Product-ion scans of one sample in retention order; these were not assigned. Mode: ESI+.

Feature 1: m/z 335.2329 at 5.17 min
101.9464 | 43 / 133.0966 | 49 / 153.1356 | 73 / 177.0923 | 64 /
193.1443 | 70 / 199.0559 | 51 / 202.1229 | 74 / 209.0803 | 55 /
217.1208 | 62 / 229.1572 | 73 / 233.1320 | 45 / 272.1887 | 80 /
275.1348 | 47 / 289.1397 | 42 / 289.1830 | 73 / 295.0877 | 54 /
313.1031 | 74 / 315.6969 | 53 / 316.1110 | 17 / 319.2041 | 48 /
333.1542 | 62 / 333.2012 | 100 / 333.2300 | 94

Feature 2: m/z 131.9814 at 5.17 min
86.0947 | 100 / 107.0866 | 100

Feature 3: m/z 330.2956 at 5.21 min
97.0645 | 7 / 97.0959 | 4 / 123.1236 | 4 / 125.0545 | 3 /
125.0946 | 5 / 148.9850 | 100 / 166.9950 | 8 / 175.0780 | 6 /
189.1643 | 4 / 191.1222 | 4 / 201.0784 | 4 / 202.1832 | 6 /
211.2080 | 5 / 250.2445 | 4 / 264.2693 | 11 / 271.2319 | 4 /
278.2702 | 5 / 289.1635 | 5 / 292.2236 | 4 / 294.2760 | 44 /
295.2166 | 3 / 295.2778 | 11 / 296.2849 | 3 / 311.1758 | 4 /
312.2673 | 3 / 312.2996 | 7 / 313.2943 | 10 / 330.2990 | 9

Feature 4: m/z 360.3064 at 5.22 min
105.0357 | 47 / 113.0609 | 32 / 113.1011 | 42 / 151.1503 | 14 /
163.0795 | 29 / 173.1167 | 7 / 175.0029 | 36 / 181.8798 | 11 /
183.1691 | 27 / 215.2006 | 45 / 241.2083 | 91 / 251.0361 | 18 /
268.2455 | 31 / 277.1353 | 45 / 286.1664 | 15 / 294.2800 | 44 /
299.2205 | 30 / 306.7166 | 11 / 316.1525 | 32 / 326.2086 | 22 /
341.2332 | 29 / 343.3101 | 27 / 358.3009 | 100

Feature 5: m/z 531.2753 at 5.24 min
115.0574 | 3 / 117.1008 | 3 / 118.0867 | 10 / 119.0866 | 100 /
120.0888 | 13 / 133.0706 | 4 / 171.1099 | 4 / 173.0935 | 3 /
183.1127 | 3 / 185.0937 | 3 / 193.1134 | 3 / 217.1119 | 4 /
219.1002 | 3 / 245.1440 | 5 / 247.1347 | 5 / 253.1555 | 3 /
263.1206 | 6 / 281.1477 | 3 / 290.2367 | 3 / 365.1386 | 3 /
378.0531 | 3 / 379.3036 | 3 / 397.1953 | 8 / 398.1939 | 3 /
413.1738 | 3 / 415.2047 | 4 / 433.9392 | 4 / 529.3491 | 4

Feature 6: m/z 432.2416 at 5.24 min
91.0509 | 12 / 93.0569 | 12 / 95.0831 | 11 / 111.0341 | 27 /
119.0786 | 77 / 120.0840 | 12 / 129.0386 | 11 / 133.0980 | 16 /
135.0748 | 54 / 149.0842 | 11 / 247.1060 | 13 / 254.0795 | 10 /
257.1692 | 13 / 276.1684 | 20 / 279.1455 | 13 / 281.1464 | 16 /
282.1131 | 11 / 286.2755 | 13 / 297.1267 | 22 / 298.2631 | 9 /
300.1124 | 13 / 317.1739 | 10 / 367.1107 | 10 / 367.2288 | 20 /
415.2054 | 100 / 416.2164 | 25 / 417.1970 | 12 / 430.2677 | 11

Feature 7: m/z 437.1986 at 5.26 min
124.0795 | 26 / 139.0461 | 16 / 148.1238 | 15 / 167.0682 | 28 /
178.1172 | 24 / 183.1737 | 50 / 191.0129 | 26 / 199.1277 | 19 /
208.0912 | 26 / 212.0244 | 11 / 247.2417 | 23 / 264.1736 | 15 /
264.2639 | 17 / 267.1574 | 17 / 276.1727 | 19 / 277.1602 | 13 /
286.1349 | 28 / 286.1770 | 13 / 291.1205 | 24 / 309.2094 | 12 /
311.2281 | 15 / 338.2100 | 13 / 354.1891 | 15 / 356.0149 | 15 /
365.1225 | 16 / 377.2361 | 19 / 418.2818 | 11 / 435.2747 | 100

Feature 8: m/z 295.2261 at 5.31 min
91.0498 | 16 / 92.0631 | 6 / 99.0736 | 12 / 109.0984 | 17 /
113.0868 | 13 / 137.1178 | 13 / 141.1301 | 15 / 155.1118 | 12 /
159.1065 | 13 / 162.1432 | 13 / 163.1375 | 14 / 179.1912 | 4 /
181.1290 | 12 / 187.1124 | 12 / 205.1352 | 15 / 249.1846 | 13 /
250.2159 | 15 / 255.2250 | 11 / 261.2258 | 11 / 277.2210 | 43 /
278.1603 | 10 / 279.1230 | 12 / 279.2203 | 5 / 293.2225 | 29 /
295.2226 | 100

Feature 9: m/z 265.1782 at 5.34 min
95.0876 | 63 / 135.0855 | 100 / 162.1354 | 73 / 181.1089 | 73 /
195.1418 | 56 / 223.1730 | 68 / 231.1555 | 65 / 231.1798 | 94 /
249.1901 | 54

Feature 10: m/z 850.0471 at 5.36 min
145.0471 | 5 / 173.9870 | 11 / 175.9853 | 5 / 205.0942 | 4 /
227.9184 | 7 / 228.9023 | 5 / 249.8862 | 4 / 254.9696 | 5 /
270.9235 | 5 / 315.9415 | 4 / 341.1358 | 5 / 359.9510 | 5 /
411.9449 | 4 / 431.9397 | 5 / 435.2207 | 4 / 452.8956 | 5 /
460.9614 | 5 / 534.9866 | 14 / 542.3295 | 4 / 655.9699 | 5 /
675.9648 | 6 / 676.9730 | 6 / 807.9309 | 11 / 807.9947 | 100 /
808.9916 | 28 / 809.9855 | 5 / 829.5253 | 4 / 850.0469 | 29

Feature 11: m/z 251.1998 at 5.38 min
91.0572 | 84 / 96.0905 | 61 / 145.0976 | 47 / 151.8049 | 16 /
153.0890 | 15 / 156.1423 | 63 / 165.1179 | 65 / 181.1331 | 70 /
191.1504 | 75 / 195.1419 | 62 / 206.1851 | 27 / 215.1846 | 100 /
234.1945 | 58

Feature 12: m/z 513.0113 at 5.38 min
98.9819 | 4 / 171.1141 | 3 / 185.0087 | 3 / 195.0618 | 4 /
206.9797 | 100 / 207.1400 | 3 / 207.9858 | 3 / 208.9947 | 3 /
209.1212 | 3 / 226.1295 | 3 / 265.1758 | 3 / 282.9866 | 39 /
283.9888 | 4 / 284.9866 | 12 / 308.1111 | 3 / 311.1213 | 2 /
332.7277 | 5 / 358.9975 | 25 / 360.9916 | 22 / 403.2451 | 5 /
435.0059 | 24 / 436.0061 | 5 / 437.0001 | 23 / 438.0331 | 3 /
477.2795 | 3 / 511.0104 | 26 / 511.3154 | 3 / 513.0067 | 29

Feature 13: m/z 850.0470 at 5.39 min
210.9506 | 5 / 238.9561 | 6 / 286.9593 | 9 / 308.9623 | 6 /
328.9655 | 8 / 341.1332 | 6 / 368.9790 | 7 / 380.9837 | 8 /
382.9742 | 16 / 401.9639 | 5 / 431.9450 | 6 / 457.9931 | 6 /
458.9758 | 13 / 532.9924 | 15 / 533.9929 | 7 / 534.9923 | 30 /
536.9908 | 16 / 537.9799 | 7 / 539.0101 | 6 / 543.9677 | 6 /
548.9705 | 6 / 563.9719 | 8 / 655.9932 | 6 / 675.9893 | 12 /
808.0019 | 100 / 809.0087 | 17 / 847.4885 | 6 / 850.0492 | 36

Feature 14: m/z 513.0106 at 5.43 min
98.9847 | 10 / 109.0099 | 7 / 149.0567 | 10 / 184.0752 | 7 /
185.0776 | 5 / 191.1773 | 5 / 204.1012 | 6 / 206.9814 | 100 /
212.9754 | 5 / 220.1250 | 5 / 243.1575 | 6 / 267.0554 | 5 /
282.9869 | 27 / 283.9863 | 11 / 284.9976 | 10 / 309.1617 | 6 /
315.1786 | 5 / 334.0919 | 5 / 337.0944 | 9 / 358.9953 | 25 /
360.9973 | 13 / 367.2518 | 6 / 417.2651 | 6 / 435.0038 | 16 /
437.0010 | 21 / 511.2934 | 5 / 511.3777 | 5 / 513.0114 | 19

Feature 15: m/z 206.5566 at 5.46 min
105.0344 | 100 / 106.0386 | 8 / 119.0023 | 5 / 141.0936 | 8 /
149.1011 | 4 / 155.0169 | 6 / 160.9875 | 13 / 186.9640 | 6 /
189.0432 | 8 / 197.0238 | 4 / 199.9683 | 4 / 200.9709 | 5 /
200.9986 | 4 / 204.2616 | 2

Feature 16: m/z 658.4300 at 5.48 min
107.0800 | 3 / 147.1187 | 3 / 149.0627 | 3 / 173.0989 | 3 /
197.0165 | 3 / 211.0895 | 3 / 228.1357 | 3 / 278.2812 | 13 /
290.2780 | 4 / 295.1249 | 3 / 296.2954 | 3 / 297.1363 | 4 /
306.2818 | 8 / 308.2930 | 61 / 309.2976 | 17 / 310.2970 | 5 /
311.3089 | 3 / 326.3035 | 18 / 327.3094 | 4 / 337.1033 | 13 /
343.1327 | 13 / 344.1392 | 4 / 344.3163 | 100 / 345.1944 | 4 /
345.3192 | 8 / 346.1254 | 3 / 346.3179 | 4 / 639.3339 | 4

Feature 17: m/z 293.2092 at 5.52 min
149.1349 | 24 / 152.1194 | 3 / 173.1308 | 13 / 209.1163 | 10 /
217.1722 | 5 / 226.9436 | 13 / 227.9494 | 20 / 237.1056 | 15 /
237.1408 | 16 / 247.1051 | 20 / 250.9660 | 20 / 253.1410 | 8 /
271.1727 | 17 / 273.1287 | 17 / 273.1534 | 16 / 275.1894 | 13 /
291.1571 | 11 / 291.1928 | 21 / 293.2056 | 100

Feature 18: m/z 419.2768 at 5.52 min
81.0698 | 60 / 95.0908 | 64 / 98.1078 | 99 / 115.0777 | 72 /
119.0837 | 39 / 127.1434 | 58 / 147.0824 | 50 / 161.0944 | 45 /
175.0938 | 56 / 197.1125 | 50 / 219.1686 | 50 / 221.1051 | 50 /
229.1133 | 64 / 241.1406 | 58 / 248.0937 | 52 / 334.1513 | 48 /
335.1665 | 49 / 336.1558 | 56 / 341.1113 | 37 / 343.2017 | 67 /
345.1654 | 100 / 365.2696 | 50 / 376.0970 | 62 / 379.1382 | 55 /
383.3127 | 37 / 385.2826 | 45 / 397.1545 | 62 / 417.2771 | 93

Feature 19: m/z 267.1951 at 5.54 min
91.0516 | 11 / 95.0829 | 14 / 99.0797 | 100 / 100.1185 | 19 /
108.0466 | 11 / 109.0636 | 17 / 111.0783 | 37 / 121.1021 | 25 /
135.0815 | 27 / 151.1097 | 13 / 152.1165 | 12 / 165.1286 | 47 /
189.1625 | 15 / 190.1662 | 15 / 207.0995 | 11 / 209.1618 | 22 /
213.1598 | 12 / 225.0956 | 9 / 249.1808 | 79 / 250.1863 | 22 /
250.7158 | 5

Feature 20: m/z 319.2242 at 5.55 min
95.0877 | 14 / 105.0667 | 8 / 112.0923 | 9 / 119.0839 | 10 /
121.0987 | 11 / 137.0973 | 11 / 138.0575 | 2 / 203.1437 | 13 /
205.1207 | 13 / 225.0147 | 9 / 254.1662 | 11 / 257.1089 | 7 /
257.1983 | 12 / 259.1950 | 6 / 271.1675 | 34 / 272.1745 | 8 /
273.1711 | 21 / 279.2261 | 9 / 285.1889 | 11 / 286.1926 | 16 /
287.1788 | 11 / 300.1556 | 8 / 301.2155 | 8 / 302.2128 | 10 /
317.1775 | 18 / 317.2052 | 14 / 317.2426 | 27 / 319.2207 | 100

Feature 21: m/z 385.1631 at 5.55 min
109.0987 | 3 / 116.0749 | 4 / 142.9363 | 3 / 159.0777 | 4 /
164.1210 | 4 / 183.0964 | 3 / 183.9677 | 3 / 187.0971 | 2 /
202.0145 | 3 / 211.2093 | 3 / 245.1665 | 3 / 253.1053 | 3 /
267.2336 | 6 / 271.2184 | 3 / 277.2182 | 2 / 282.2755 | 18 /
283.2830 | 3 / 293.2147 | 2 / 305.2121 | 3 / 305.2684 | 8 /
306.2721 | 6 / 317.1937 | 4 / 351.2437 | 3 / 366.2520 | 3 /
369.2710 | 9 / 383.1923 | 2 / 383.2753 | 3 / 385.1632 | 100

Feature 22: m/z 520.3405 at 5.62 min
86.0980 | 21 / 106.0504 | 15 / 123.0797 | 14 / 175.1405 | 12 /
184.0706 | 73 / 185.0738 | 21 / 202.1357 | 15 / 232.1391 | 14 /
241.0910 | 15 / 249.1852 | 16 / 255.1280 | 16 / 263.1555 | 14 /
266.1012 | 13 / 275.1605 | 12 / 279.1877 | 26 / 293.1003 | 13 /
303.2069 | 14 / 337.2440 | 16 / 362.2094 | 11 / 375.1826 | 13 /
421.7669 | 14 / 445.2954 | 12 / 517.2542 | 23 / 517.3071 | 17 /
517.3655 | 13 / 518.2754 | 20 / 518.3108 | 41 / 520.3441 | 100

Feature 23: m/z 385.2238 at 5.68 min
95.0840 | 8 / 107.0896 | 16 / 123.0424 | 8 / 130.0835 | 10 /
133.0828 | 20 / 141.0900 | 8 / 151.0976 | 38 / 161.0994 | 9 /
172.1263 | 8 / 209.1579 | 5 / 227.1247 | 8 / 243.1797 | 8 /
254.2562 | 11 / 261.2531 | 6 / 277.2240 | 7 / 285.1200 | 5 /
295.1351 | 5 / 305.2670 | 100 / 306.2730 | 21 / 307.2675 | 8 /
322.2810 | 5 / 333.2032 | 10 / 342.9682 | 3 / 351.9384 | 5 /
383.2842 | 12

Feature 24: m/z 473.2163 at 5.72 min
93.0736 | 3 / 95.0480 | 2 / 122.1048 | 2 / 129.0518 | 2 /
142.9329 | 2 / 151.1161 | 2 / 195.0586 | 2 / 204.1411 | 2 /
222.1527 | 2 / 239.1460 | 4 / 243.1618 | 3 / 261.1858 | 2 /
306.2326 | 3 / 319.1354 | 3 / 339.1864 | 2 / 351.1250 | 2 /
369.2591 | 2 / 393.2639 | 3 / 405.1417 | 2 / 415.2904 | 2 /
428.1851 | 3 / 439.3463 | 2 / 454.3584 | 2 / 457.3017 | 2 /
470.2553 | 2 / 471.3092 | 3 / 471.3985 | 2 / 473.2143 | 100

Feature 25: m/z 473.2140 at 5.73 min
91.0563 | 2 / 101.0484 | 2 / 109.0953 | 2 / 120.9610 | 2 /
137.1360 | 3 / 141.0912 | 2 / 162.1391 | 2 / 163.1104 | 3 /
193.1657 | 3 / 197.0804 | 2 / 218.1446 | 4 / 236.1434 | 8 /
239.1493 | 3 / 262.0555 | 3 / 285.1838 | 3 / 307.1605 | 2 /
347.2431 | 2 / 352.2637 | 2 / 353.2700 | 3 / 393.3313 | 3 /
394.2679 | 3 / 405.1599 | 2 / 428.1870 | 5 / 453.2484 | 3 /
453.3351 | 3 / 470.2928 | 3 / 471.3816 | 3 / 473.2148 | 100

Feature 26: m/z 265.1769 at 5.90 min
96.0974 | 1 / 111.1171 | 5 / 123.1210 | 6 / 125.1289 | 4 /
149.1794 | 2 / 167.1430 | 4 / 175.1495 | 6 / 177.1295 | 7 /
225.0478 | 2 / 229.1860 | 4 / 231.9822 | 5 / 249.2271 | 7 /
265.1761 | 100

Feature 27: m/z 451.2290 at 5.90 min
103.0413 | 5 / 125.0952 | 5 / 167.0341 | 4 / 175.9763 | 4 /
179.0456 | 4 / 189.1282 | 4 / 207.0998 | 4 / 249.1066 | 4 /
251.0940 | 4 / 255.1055 | 4 / 255.1355 | 4 / 268.8927 | 3 /
275.1265 | 5 / 279.2392 | 4 / 292.1946 | 4 / 293.2061 | 4 /
327.1545 | 4 / 347.1851 | 21 / 348.1870 | 5 / 371.1552 | 3 /
409.1327 | 16 / 410.1282 | 5 / 411.1548 | 4 / 412.8499 | 4 /
427.1455 | 20 / 431.2960 | 4 / 449.2908 | 15 / 451.2295 | 100

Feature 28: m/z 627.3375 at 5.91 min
107.0676 | 10 / 175.1103 | 6 / 187.0333 | 15 / 195.1402 | 7 /
199.1090 | 6 / 206.9750 | 6 / 214.1829 | 7 / 226.2222 | 5 /
235.2463 | 7 / 255.2325 | 8 / 256.2346 | 7 / 257.2373 | 6 /
275.2609 | 10 / 276.2650 | 6 / 277.1786 | 6 / 277.2150 | 8 /
291.1955 | 8 / 298.2354 | 7 / 313.2383 | 6 / 355.2076 | 9 /
357.2309 | 6 / 547.3799 | 100 / 548.3868 | 23 / 591.4224 | 7 /
593.3831 | 6 / 606.4423 | 6 / 624.0441 | 7 / 627.3297 | 11

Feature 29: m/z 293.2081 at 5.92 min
133.0855 | 15 / 151.1103 | 12 / 160.1211 | 10 / 167.0358 | 8 /
189.1166 | 8 / 190.1287 | 11 / 193.1313 | 13 / 235.1757 | 15 /
243.2204 | 11 / 251.2013 | 7 / 251.9766 | 6 / 273.1902 | 8 /
275.1988 | 6 / 276.2045 | 9 / 277.1267 | 14 / 277.2101 | 5 /
291.2018 | 19 / 293.2065 | 100

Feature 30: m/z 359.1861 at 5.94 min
81.0654 | 16 / 104.0649 | 14 / 122.0830 | 18 / 145.0980 | 12 /
147.0813 | 18 / 148.9883 | 100 / 149.9881 | 14 / 161.0970 | 9 /
163.0776 | 13 / 187.1311 | 13 / 190.1700 | 14 / 240.8854 | 4 /
242.1972 | 13 / 250.1561 | 14 / 255.2362 | 20 / 257.2631 | 16 /
262.1457 | 16 / 277.0064 | 6 / 325.2656 | 16 / 340.2716 | 9 /
341.2068 | 8 / 342.3026 | 11 / 357.2078 | 13 / 357.2626 | 88 /
359.1889 | 67

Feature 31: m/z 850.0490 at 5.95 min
149.0993 | 4 / 175.9834 | 7 / 227.9232 | 6 / 236.9555 | 8 /
265.0132 | 4 / 266.9295 | 4 / 300.9305 | 4 / 339.1764 | 5 /
350.9693 | 5 / 411.9460 | 6 / 471.9570 | 7 / 483.3020 | 5 /
543.9753 | 5 / 563.9648 | 6 / 583.9754 | 4 / 635.9741 | 5 /
675.8209 | 5 / 675.9812 | 28 / 694.0106 | 8 / 695.9878 | 7 /
767.5093 | 25 / 768.5074 | 12 / 769.5279 | 9 / 807.9981 | 100 /
809.0057 | 16 / 809.9980 | 4 / 833.4745 | 4 / 850.0397 | 59

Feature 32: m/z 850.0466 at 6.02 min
159.0760 | 2 / 220.9897 | 3 / 227.9216 | 4 / 235.9817 | 3 /
325.2111 | 2 / 341.2650 | 3 / 363.1677 | 2 / 411.9348 | 2 /
431.2820 | 3 / 441.2339 | 2 / 445.0000 | 2 / 449.3042 | 2 /
460.9925 | 5 / 500.9836 | 2 / 523.9497 | 2 / 543.9573 | 9 /
563.9622 | 6 / 564.9368 | 3 / 583.9831 | 4 / 635.9723 | 5 /
655.9880 | 5 / 675.9818 | 20 / 676.9771 | 4 / 678.0259 | 2 /
727.2799 | 2 / 808.0017 | 100 / 809.0083 | 23 / 850.0480 | 26

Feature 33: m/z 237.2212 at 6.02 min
97.0634 | 7 / 131.0872 | 11 / 163.1361 | 12 / 194.9659 | 9 /
215.0370 | 9 / 219.2176 | 28 / 219.9392 | 4 / 221.1154 | 9 /
237.2251 | 100

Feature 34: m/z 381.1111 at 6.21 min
89.0645 | 26 / 109.1007 | 32 / 136.0825 | 28 / 191.1085 | 15 /
194.1216 | 13 / 225.1104 | 18 / 249.0818 | 9 / 249.1037 | 16 /
266.2120 | 18 / 281.2442 | 21 / 305.2918 | 23 / 322.3206 | 22 /
323.1606 | 18 / 329.1064 | 26 / 339.1678 | 31 / 345.0988 | 24 /
363.2458 | 15 / 364.1411 | 15 / 379.1781 | 26 / 379.2748 | 19 /
381.1159 | 100

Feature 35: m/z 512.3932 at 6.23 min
119.0380 | 12 / 123.1147 | 10 / 127.1441 | 8 / 163.0731 | 9 /
183.0940 | 14 / 207.1153 | 9 / 216.1366 | 12 / 242.2841 | 10 /
245.0828 | 12 / 247.1835 | 9 / 255.2336 | 47 / 283.1731 | 8 /
312.2914 | 100 / 313.2684 | 10 / 313.3173 | 16 / 314.2900 | 9 /
315.1910 | 10 / 339.2934 | 9 / 340.2717 | 10 / 343.2302 | 8 /
395.2268 | 16 / 429.3145 | 16 / 430.3298 | 16 / 475.2751 | 9 /
476.3019 | 12 / 479.3541 | 10 / 495.3849 | 12 / 495.5330 | 9

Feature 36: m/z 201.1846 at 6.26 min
109.1021 | 17 / 123.1193 | 17 / 143.0655 | 10 / 157.1105 | 15 /
173.1200 | 17 / 176.9737 | 13 / 183.1000 | 20 / 201.1867 | 100

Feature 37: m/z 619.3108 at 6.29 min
228.9162 | 3 / 239.0911 | 3 / 269.9510 | 2 / 290.9229 | 3 /
307.2237 | 2 / 309.2387 | 2 / 319.2251 | 10 / 321.2375 | 6 /
323.1514 | 2 / 324.2293 | 2 / 329.9611 | 4 / 333.9640 | 2 /
335.1285 | 12 / 336.1261 | 2 / 349.2396 | 3 / 363.2568 | 2 /
413.9747 | 3 / 475.9958 | 3 / 499.3631 | 8 / 500.3630 | 3 /
539.3661 | 4 / 539.4171 | 11 / 540.0099 | 6 / 540.4201 | 3 /
541.4125 | 2 / 558.0108 | 3 / 617.4056 | 3 / 619.3096 | 100

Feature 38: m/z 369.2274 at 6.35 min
107.0699 | 56 / 119.0760 | 3 / 147.1094 | 3 / 161.1212 | 5 /
175.0249 | 4 / 179.1104 | 4 / 187.0131 | 10 / 190.1258 | 4 /
227.2322 | 3 / 236.1193 | 5 / 239.1114 | 5 / 240.1385 | 5 /
245.0635 | 4 / 268.2671 | 9 / 279.2176 | 4 / 286.2526 | 4 /
289.2753 | 20 / 309.2772 | 3 / 311.2404 | 3 / 333.1898 | 4 /
350.3000 | 6 / 351.3098 | 4 / 352.2923 | 3 / 367.1715 | 5 /
367.3099 | 4 / 367.3534 | 4 / 367.3811 | 4 / 369.2248 | 100

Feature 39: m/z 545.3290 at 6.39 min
123.0432 | 7 / 131.0674 | 6 / 151.1114 | 11 / 163.0765 | 11 /
165.0823 | 9 / 220.1689 | 8 / 229.2056 | 8 / 239.1249 | 8 /
241.0185 | 6 / 241.1178 | 8 / 277.1464 | 11 / 279.1859 | 7 /
281.2540 | 8 / 304.2004 | 7 / 308.2245 | 7 / 314.2602 | 8 /
319.1247 | 6 / 319.2184 | 9 / 329.2204 | 7 / 334.1755 | 8 /
363.1710 | 10 / 483.3184 | 6 / 483.3523 | 6 / 485.3143 | 7 /
487.2782 | 8 / 487.3276 | 7 / 524.3278 | 8 / 545.3345 | 100

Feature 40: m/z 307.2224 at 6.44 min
99.0445 | 3 / 109.0609 | 5 / 121.0999 | 4 / 123.1127 | 4 /
147.1072 | 6 / 151.1463 | 4 / 157.0927 | 3 / 187.1542 | 4 /
195.1982 | 3 / 217.0853 | 6 / 247.2196 | 3 / 251.0384 | 4 /
264.2589 | 4 / 266.2091 | 2 / 277.2169 | 6 / 305.1264 | 5 /
305.1544 | 3 / 305.2627 | 5 / 307.2195 | 100

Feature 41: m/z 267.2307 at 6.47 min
95.0817 | 68 / 98.1010 | 28 / 101.0575 | 45 / 109.0982 | 36 /
135.1103 | 25 / 138.1358 | 29 / 143.1034 | 23 / 151.1419 | 28 /
169.1550 | 24 / 171.1400 | 30 / 179.1452 | 40 / 183.1371 | 38 /
185.1504 | 26 / 207.1728 | 22 / 209.1943 | 23 / 217.2011 | 23 /
218.2025 | 42 / 221.1875 | 71 / 223.1604 | 21 / 227.2107 | 31 /
231.2037 | 36 / 235.2001 | 34 / 237.1863 | 21 / 237.2155 | 32 /
248.1310 | 24 / 248.2393 | 30 / 249.2133 | 40 / 267.2340 | 100

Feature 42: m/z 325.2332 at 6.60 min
97.0267 | 28 / 127.1544 | 29 / 149.1400 | 49 / 151.1027 | 34 /
157.0983 | 25 / 160.1196 | 26 / 175.1435 | 23 / 191.1770 | 37 /
195.1356 | 30 / 216.0467 | 23 / 217.0344 | 22 / 217.1203 | 24 /
233.1756 | 28 / 253.2130 | 41 / 259.0496 | 30 / 283.1290 | 30 /
287.2057 | 25 / 293.2134 | 53 / 301.1340 | 24 / 303.1382 | 23 /
305.1514 | 23 / 305.2113 | 38 / 305.2521 | 100 / 306.2163 | 27 /
306.2663 | 29 / 323.1407 | 23 / 323.1946 | 27 / 323.2508 | 37

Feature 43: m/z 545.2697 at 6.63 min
127.1495 | 21 / 133.0855 | 17 / 139.1505 | 31 / 143.1003 | 18 /
177.1110 | 18 / 177.1254 | 21 / 184.1387 | 22 / 193.1036 | 18 /
195.1001 | 23 / 195.1235 | 26 / 197.0780 | 20 / 214.1425 | 23 /
221.0713 | 19 / 256.2441 | 20 / 260.1507 | 20 / 289.1876 | 18 /
294.2097 | 21 / 307.2180 | 30 / 319.2179 | 18 / 329.2090 | 41 /
337.2431 | 21 / 419.2533 | 21 / 425.3155 | 47 / 465.3837 | 100 /
466.3721 | 39 / 484.3267 | 17 / 543.2302 | 19 / 543.3398 | 43

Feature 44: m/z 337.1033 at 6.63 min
90.0663 | 7 / 133.0931 | 10 / 151.0924 | 9 / 152.0885 | 5 /
177.1182 | 7 / 181.1629 | 5 / 219.1748 | 4 / 221.1049 | 6 /
243.2005 | 8 / 246.2372 | 4 / 248.1631 | 5 / 251.1758 | 8 /
275.2087 | 3 / 277.1363 | 4 / 277.1941 | 12 / 279.2049 | 11 /
293.1475 | 5 / 295.1765 | 4 / 295.2224 | 7 / 317.0934 | 4 /
335.1694 | 13 / 335.2260 | 14 / 335.2618 | 4 / 337.1071 | 100

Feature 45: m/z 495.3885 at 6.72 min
89.0623 | 33 / 97.0996 | 16 / 121.0582 | 19 / 129.0536 | 18 /
131.0624 | 22 / 133.0816 | 91 / 177.1126 | 68 / 179.1247 | 25 /
181.1051 | 37 / 213.0634 | 25 / 214.2122 | 19 / 215.1900 | 25 /
221.1444 | 19 / 239.1772 | 20 / 257.2350 | 37 / 311.1848 | 23 /
327.1891 | 100 / 328.1952 | 16 / 328.2233 | 17 / 359.1290 | 17 /
363.3212 | 25 / 374.2037 | 27 / 375.2147 | 21 / 416.1644 | 21 /
419.2551 | 16 / 437.3454 | 18 / 492.3419 | 20 / 495.3824 | 94

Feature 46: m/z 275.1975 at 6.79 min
93.0711 | 7 / 151.1103 | 4 / 159.1217 | 5 / 230.0980 | 7 /
257.8374 | 3 / 275.1951 | 100

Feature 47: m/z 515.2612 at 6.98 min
89.0620 | 2 / 93.0688 | 2 / 109.0621 | 2 / 133.0852 | 2 /
173.1255 | 2 / 195.1171 | 3 / 211.0760 | 3 / 217.1494 | 2 /
227.1169 | 2 / 239.1450 | 5 / 275.1917 | 2 / 285.2681 | 3 /
286.2799 | 2 / 292.2287 | 2 / 324.1629 | 2 / 329.3211 | 2 /
335.2234 | 2 / 397.2962 | 2 / 399.2422 | 2 / 411.3004 | 2 /
416.2692 | 3 / 435.3650 | 30 / 436.3669 | 8 / 437.3779 | 2 /
455.3297 | 3 / 461.3008 | 2 / 513.3485 | 28 / 515.2610 | 100

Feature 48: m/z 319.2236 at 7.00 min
95.0876 | 5 / 105.0634 | 1 / 107.0867 | 1 / 110.1026 | 2 /
135.1173 | 2 / 150.1307 | 2 / 167.1034 | 2 / 169.0818 | 2 /
183.1714 | 2 / 227.1443 | 2 / 239.8468 | 2 / 249.1860 | 1 /
255.1666 | 1 / 275.1890 | 2 / 278.2568 | 1 / 279.0904 | 2 /
284.2683 | 2 / 299.2413 | 4 / 302.2753 | 2 / 303.2704 | 2 /
317.2059 | 1 / 319.2223 | 100

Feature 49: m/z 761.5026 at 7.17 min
171.1208 | 2 / 177.1122 | 3 / 199.1084 | 2 / 209.1226 | 2 /
225.0825 | 2 / 248.1116 | 2 / 261.1126 | 2 / 269.1372 | 2 /
301.1718 | 2 / 311.2950 | 2 / 323.1971 | 2 / 339.2979 | 2 /
345.2045 | 2 / 419.2468 | 3 / 420.2534 | 3 / 434.1687 | 2 /
437.2939 | 2 / 485.2324 | 2 / 677.4927 | 10 / 678.4949 | 10 /
679.4891 | 6 / 691.3668 | 2 / 723.4658 | 2 / 745.4975 | 2 /
758.5609 | 3 / 759.4850 | 2 / 759.5112 | 2 / 761.5085 | 100

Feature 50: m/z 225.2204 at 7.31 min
83.0836 | 26 / 95.0868 | 73 / 96.0914 | 15 / 97.1027 | 100 /
109.0985 | 92 / 111.1150 | 13 / 123.1149 | 27 / 136.0644 | 6 /
137.1297 | 61 / 138.1315 | 15 / 151.1452 | 45 / 163.1391 | 19 /
181.1500 | 9 / 205.0632 | 13 / 207.2116 | 37 / 225.2235 | 64

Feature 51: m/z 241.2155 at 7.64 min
93.0630 | 34 / 95.0842 | 44 / 97.1028 | 42 / 109.0999 | 32 /
121.0993 | 20 / 129.0915 | 27 / 137.1342 | 7 / 151.1116 | 21 /
164.0839 | 32 / 167.1716 | 24 / 177.1582 | 24 / 191.1759 | 100 /
201.1745 | 12 / 205.1175 | 23 / 209.1918 | 87 / 210.1944 | 36 /
241.2184 | 83

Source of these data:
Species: Homo sapiens
Mass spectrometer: maXis
Preparation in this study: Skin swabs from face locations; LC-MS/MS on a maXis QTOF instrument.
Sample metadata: treatment: no cleanser (washout, water only); time: end of washout, week 4; material: facial skin swab
Dataset: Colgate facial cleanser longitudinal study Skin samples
